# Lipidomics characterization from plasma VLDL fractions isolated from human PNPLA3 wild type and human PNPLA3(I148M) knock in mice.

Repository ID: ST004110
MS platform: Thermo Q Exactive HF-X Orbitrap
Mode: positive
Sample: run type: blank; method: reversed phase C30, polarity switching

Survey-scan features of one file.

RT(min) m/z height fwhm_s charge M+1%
22.11 227.2116 4.4e5 19 - -
22.11 1022.0292 3.7e5 5 - -
22.12 279.0931 4.5e5 4 - -
22.12 549.5167 4.4e5 26 - -
22.12 257.1241 4.1e5 11 - -
22.12 757.6929 4.1e5 21 - -
22.12 874.8852 3.5e5 13 - -
22.14 1183.1882 5.3e5 12 - -
22.14 437.3607 4.8e5 165 - -
22.14 972.0086 3.6e5 10 - -
22.15 267.1813 5.6e5 31 - -
22.15 765.7201 5.0e5 9 - -
22.15 282.1171 4.9e5 14 - -
22.15 218.1328 4.4e5 18 - -
22.15 229.1546 4.2e5 6 - -
22.15 714.7318 4.2e5 16 - -
22.17 269.0644 5.5e5 87 - -
22.17 1093.1543 4.1e5 10 - -
22.18 538.5090 5.5e5 117 - -
22.18 596.5794 5.4e5 54 - -
22.18 790.7893 5.4e5 44 - -
22.18 883.8934 4.6e5 10 - -
22.18 1266.1323 4.4e5 3 - -
22.18 723.7231 3.9e5 13 - -
22.18 1168.1672 3.9e5 9 - -
22.18 1021.0231 3.9e5 7 - -
22.18 344.2276 3.0e5 6 - -
22.19 290.2337 4.0e5 4 - -
22.19 1023.1049 3.7e5 28 - -
22.19 773.7312 3.6e5 7 - -
22.19 871.9234 3.5e5 10 - -
22.21 1051.0723 5.7e5 48 - -
22.21 902.9140 4.2e5 8 - -
22.21 550.5402 4.1e5 13 - -
22.21 224.1757 3.9e5 21 - -
22.21 686.6556 3.7e5 16 - -
22.21 231.0933 3.4e5 16 - -
22.22 827.8321 5.5e5 34 - -
22.22 846.8527 4.6e5 12 - -
22.22 1180.2025 4.6e5 9 - -
